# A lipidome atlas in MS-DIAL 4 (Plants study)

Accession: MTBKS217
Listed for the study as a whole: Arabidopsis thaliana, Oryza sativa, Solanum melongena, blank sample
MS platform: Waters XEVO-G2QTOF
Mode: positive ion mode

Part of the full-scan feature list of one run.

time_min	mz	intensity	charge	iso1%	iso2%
1.89	522.352	1.3e3	-	-	-
1.89	810.500	1.0e3	-	-	-
1.89	197.000	9.2e2	-	-	-
1.89	616.414	9.2e2	-	-	-
1.89	349.272	8.9e2	-	-	-
1.89	534.365	8.8e2	1	37	-
1.89	305.118	8.7e2	-	-	-
1.89	1049.838	6.5e2	-	-	-
1.89	167.107	2.9e2	-	-	-
1.90	599.409	6.7e2	-	-	-
1.90	820.524	5.6e2	-	-	-
1.90	281.241	5.2e2	-	-	-
1.90	822.534	4.8e2	-	-	-
1.90	299.257	4.6e2	-	-	-
1.90	815.469	4.6e2	-	-	-
1.90	802.484	4.2e2	-	-	-
1.91	277.288	1.2e3	-	-	-
1.91	181.122	9.2e2	-	-	-
1.91	633.402	7.4e2	-	-	-
1.92	1387.438	2.7e3	3	241	-
1.92	833.454	2.1e3	-	-	-
1.92	833.065	1.8e3	-	-	-
1.92	1046.342	9.6e2	-	-	-
1.92	832.859	8.2e2	-	-	-
1.92	828.512	7.6e2	-	-	-
1.92	1046.827	7.2e2	-	-	-
1.92	1011.537	4.9e2	-	-	-
1.94	833.265	2.3e3	-	-	-
1.94	1392.787	1.8e3	1	33	-
1.94	836.064	1.7e3	-	-	-
1.94	835.861	1.6e3	-	-	-
1.94	836.476	1.5e3	-	-	-
1.94	1393.119	1.5e3	-	-	-
1.94	833.862	9.1e2	-	-	-
1.94	1393.443	9.1e2	-	-	-
1.94	279.150	8.4e2	-	-	-
1.94	1060.830	3.9e2	-	-	-
1.94	321.219	3.0e2	-	-	-
1.95	1008.338	1.4e3	-	-	-
1.95	1046.099	1.4e3	-	-	-
1.95	392.275	8.7e2	-	-	-
1.95	1008.544	5.1e2	-	-	-
1.95	127.110	3.4e2	-	-	-
1.97	359.281	2.3e3	-	-	-
1.97	600.418	7.9e2	-	-	-
1.97	617.427	5.1e2	-	-	-
1.97	155.975	2.9e2	-	-	-
1.99	190.959	1.3e3	-	-	-
1.99	275.258	9.2e2	-	-	-
1.99	459.170	6.9e2	-	-	-
1.99	177.164	5.9e2	-	-	-
2.01	674.436	1.5e3	-	-	-
2.01	398.325	7.4e2	-	-	-
2.01	205.086	2.8e2	-	-	-
2.04	340.286	1.5e3	-	-	-
2.04	583.414	1.0e3	-	-	-
2.04	149.021	8.2e2	-	-	-
2.04	151.095	6.6e2	-	-	-
2.04	199.169	6.1e2	-	-	-
2.04	629.453	4.1e2	-	-	-
2.04	253.178	3.1e2	-	-	-
2.04	711.448	3.0e2	-	-	-
2.04	341.296	2.9e2	-	-	-
2.05	190.955	9.3e2	-	-	-
2.05	693.416	4.7e2	-	-	-
2.05	149.027	4.4e2	-	-	-
2.06	813.511	1.1e3	-	-	-
2.06	647.470	8.6e2	-	-	-
2.06	675.436	3.3e2	-	-	-
2.07	646.458	2.0e3	1	44	-
2.07	798.507	1.0e3	-	-	-
2.07	155.970	5.4e2	-	-	-
2.07	686.441	4.7e2	-	-	-
2.07	337.327	4.4e2	-	-	-
2.07	603.438	3.5e2	-	-	-
2.07	573.424	3.2e2	-	-	-
2.07	275.265	3.2e2	-	-	-
2.08	798.494	1.2e3	-	-	-
2.08	375.265	7.3e2	-	-	-
2.08	287.225	3.4e2	-	-	-
2.08	352.325	3.2e2	-	-	-
2.08	234.056	2.8e2	-	-	-
2.08	799.493	1.0e3	-	-	-
2.08	129.101	5.6e2	-	-	-
2.08	241.197	3.8e2	-	-	-
2.08	611.217	3.1e2	-	-	-
2.08	700.456	2.4e3	1	41	-
2.08	336.326	1.4e3	-	-	-
2.08	600.413	1.3e3	-	-	-
2.08	1064.350	8.6e2	-	-	-
2.08	671.270	7.8e2	-	-	-
2.08	616.423	3.8e2	-	-	-
2.09	170.129	1.6e3	-	-	-
2.09	583.408	1.3e3	-	-	-
2.09	215.024	3.9e2	-	-	-
2.09	151.098	2.9e2	-	-	-
2.09	260.209	7.6e2	-	-	-
2.09	1011.550	3.6e2	-	-	-
2.09	139.046	3.4e2	-	-	-
2.11	602.429	1.7e3	-	-	-
2.11	1064.087	1.3e3	-	-	-
2.11	771.451	9.8e2	-	-	-
2.11	1068.345	8.9e2	-	-	-
2.11	1063.585	5.4e2	-	-	-
2.11	311.256	4.6e2	-	-	-
2.11	351.252	4.2e2	-	-	-
2.11	1068.087	4.0e2	-	-	-
2.11	633.430	3.9e2	-	-	-
2.11	599.415	3.8e2	-	-	-
2.11	1260.187	3.0e2	-	-	-
2.11	111.093	3.0e2	-	-	-
2.12	329.269	1.3e3	-	-	-
2.12	770.461	1.0e3	-	-	-
2.12	255.234	5.6e2	-	-	-
2.13	1049.071	6.8e2	-	-	-
2.13	1044.578	6.7e2	-	-	-
2.14	710.436	1.2e3	-	-	-
2.14	1044.822	1.0e3	2	94	-
2.14	829.490	9.7e2	-	-	-
2.14	184.073	7.8e2	-	-	-
2.14	822.531	6.3e2	-	-	-
2.14	693.433	5.3e2	-	-	-
2.14	1132.773	4.5e2	-	-	-
2.14	603.426	3.8e2	-	-	-
2.14	656.289	3.7e2	-	-	-
2.15	512.337	1.9e3	1	50	-
2.15	658.411	1.0e3	-	-	-
2.15	634.424	7.2e2	-	-	-
2.15	495.306	6.6e2	-	-	-
2.15	1048.827	6.4e2	-	-	-
2.15	772.480	6.0e2	-	-	-
2.15	829.529	5.7e2	-	-	-
2.15	593.343	5.6e2	-	-	-
2.15	1063.850	5.6e2	-	-	-
2.15	179.067	4.0e2	-	-	-
2.16	1196.640	9.7e2	-	-	-
2.16	1063.835	9.6e2	-	-	-
2.16	799.476	4.4e2	-	-	-
2.16	617.432	3.8e2	-	-	-
2.16	517.295	3.0e2	-	-	-
2.17	352.320	1.9e3	-	-	-
2.17	375.273	4.7e2	-	-	-
2.17	615.402	4.6e2	-	-	-
2.18	856.542	5.0e2	-	-	-
2.18	621.452	3.8e2	-	-	-
2.18	838.540	3.4e2	-	-	-
2.19	475.297	1.3e3	-	-	-
2.19	633.418	1.2e3	-	-	-
2.19	616.420	5.4e2	-	-	-
2.19	603.431	5.3e2	-	-	-
2.19	167.104	4.7e2	-	-	-
2.19	1045.576	3.2e2	-	-	-
2.20	181.125	4.5e2	-	-	-
2.21	786.487	9.9e2	-	-	-
2.21	593.278	3.6e2	-	-	-
2.21	369.385	3.5e2	-	-	-
2.21	704.489	1.8e3	1	30	-
2.21	787.506	8.6e2	-	-	-
2.21	1045.078	5.6e2	-	-	-
2.21	151.096	2.8e2	-	-	-
2.22	281.260	1.2e3	-	-	-
2.22	215.024	2.9e2	-	-	-
2.22	305.251	2.8e2	-	-	-
2.24	251.190	6.5e2	-	-	-
2.24	1044.832	6.4e2	-	-	-
2.24	883.477	3.9e2	-	-	-
2.25	190.960	1.0e3	-	-	-
2.25	812.514	9.9e2	-	-	-
2.25	660.466	4.3e2	-	-	-
2.25	565.411	3.0e2	-	-	-
2.26	650.435	1.4e3	1	34	-
2.26	400.337	5.2e2	-	-	-
2.29	662.438	1.7e3	-	-	-
2.29	265.249	1.5e3	-	-	-
2.29	650.445	1.2e3	1	42	-
2.29	386.328	9.9e2	-	-	-
2.29	1064.341	7.5e2	-	-	-
2.29	362.297	5.9e2	-	-	-
2.29	703.457	5.0e2	-	-	-
2.31	199.173	5.1e2	-	-	-
2.34	147.931	1.4e3	-	-	-
2.34	595.284	1.3e3	-	-	-
2.34	773.492	6.0e2	-	-	-
2.36	796.521	2.5e3	-	-	-
2.36	702.473	2.3e3	-	-	-
2.36	580.389	2.3e3	-	-	-
2.36	524.376	1.8e3	-	-	-
2.36	629.455	1.6e3	1	42	-
2.36	391.285	1.1e3	-	-	-
2.36	581.400	1.1e3	-	-	-
2.36	802.468	8.1e2	-	-	-
2.36	633.444	5.1e2	-	-	-
2.36	1063.833	5.1e2	-	-	-
2.37	660.432	1.3e3	1	35	-
2.37	171.148	1.0e3	-	-	-
2.37	800.501	8.8e2	-	-	-
2.37	797.540	7.5e2	-	-	-
2.37	802.488	6.2e2	-	-	-
2.37	798.531	5.4e2	-	-	-
2.37	986.620	4.9e2	-	-	-
